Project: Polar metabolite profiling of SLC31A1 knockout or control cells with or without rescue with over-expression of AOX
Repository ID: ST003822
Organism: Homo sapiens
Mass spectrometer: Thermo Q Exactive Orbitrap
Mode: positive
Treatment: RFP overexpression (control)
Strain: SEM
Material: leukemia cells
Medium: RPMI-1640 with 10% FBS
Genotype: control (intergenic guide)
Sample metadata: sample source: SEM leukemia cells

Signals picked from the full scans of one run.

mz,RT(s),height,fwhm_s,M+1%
463.105,540,7.1e4,34,-
73.790,541,2.6e5,13,-
85.052,541,1.9e5,16,-
507.125,541,1.8e5,13,-
416.087,541,1.6e5,24,-
414.123,541,1.5e5,37,-
539.172,541,1.3e5,7,-
291.082,541,1.3e5,27,-
143.154,541,1.2e5,398,-
172.073,541,9.9e4,10,-
431.057,541,8.6e4,21,-
229.118,541,8.4e4,13,-
154.050,541,8.3e4,18,-
73.788,541,7.5e4,9,-
317.047,541,7.5e4,25,-
244.081,541,7.3e4,9,-
418.065,541,5.6e4,13,-
75.055,541,5.2e4,10,-
543.167,543,3.7e5,15,27
301.113,543,2.0e5,12,-
96.044,543,1.0e5,71,-
686.091,543,1.0e5,13,-
253.092,543,1.0e5,22,-
409.096,543,8.6e4,33,-
157.061,544,3.6e5,15,-
245.076,544,2.8e5,10,-
472.128,544,2.2e5,30,-
492.114,544,2.1e5,15,-
457.129,544,2.0e5,12,-
321.079,544,1.5e5,36,-
200.055,544,1.4e5,30,-
190.119,544,1.2e5,9,-
304.065,544,1.0e5,50,-
163.133,544,8.4e4,27,-
317.078,544,8.4e4,9,-
424.107,546,1.1e5,25,-
309.092,546,1.1e5,12,-
225.039,546,1.0e5,37,-
299.072,546,1.0e5,22,-
382.133,546,9.2e4,21,-
303.081,546,9.1e4,15,-
70.029,546,7.8e4,13,-
115.050,546,7.0e4,21,-
495.145,546,5.7e4,12,-
281.061,547,2.9e5,38,-
257.077,547,2.1e5,37,-
347.071,547,2.1e5,19,-
410.072,547,1.8e5,15,-
329.047,547,1.6e5,18,-
365.106,547,1.1e5,25,-
254.087,547,1.1e5,12,-
222.097,547,9.1e4,15,-
513.155,547,8.3e4,12,-
155.081,547,7.1e4,9,-
157.133,547,6.8e4,9,-
213.087,547,6.5e4,9,-
541.152,547,6.3e4,10,-
409.075,547,5.9e4,12,-
213.039,547,5.5e4,10,-
190.071,549,3.3e5,13,-
339.070,549,2.8e5,41,-
434.097,549,1.5e5,36,-
333.106,549,1.3e5,15,-
155.045,549,7.3e4,15,-
155.034,549,7.1e4,9,-
127.039,549,6.9e4,13,-
435.075,549,6.7e4,10,-
208.081,549,5.8e4,7,-
246.061,549,5.8e4,19,-
185.056,549,5.4e4,10,-
340.086,550,2.9e5,12,-
265.111,550,2.8e5,34,-
363.052,550,2.5e5,13,-
693.130,550,1.5e5,9,-
361.075,550,1.0e5,16,-
449.068,550,1.0e5,28,-
316.063,550,9.7e4,12,-
329.061,550,9.3e4,10,-
188.055,550,9.3e4,36,-
486.144,550,8.9e4,18,-
386.128,550,7.8e4,18,-
248.124,550,6.8e4,10,-
290.086,550,6.4e4,15,-
422.128,550,5.6e4,12,-
323.107,550,4.9e4,9,-
301.052,552,3.2e5,13,-
291.068,552,3.0e5,10,-
569.143,552,2.4e5,18,23
473.118,552,2.1e5,9,-
407.080,552,1.8e5,25,-
345.042,552,1.8e5,10,-
449.089,552,1.6e5,16,-
364.123,552,1.3e5,21,-
267.097,552,1.1e5,12,-
414.103,552,1.0e5,12,-
172.133,552,9.3e4,27,-
305.049,552,6.9e4,9,-
445.137,552,5.8e4,13,-
238.092,553,3.3e5,18,-
144.066,553,1.9e5,22,-
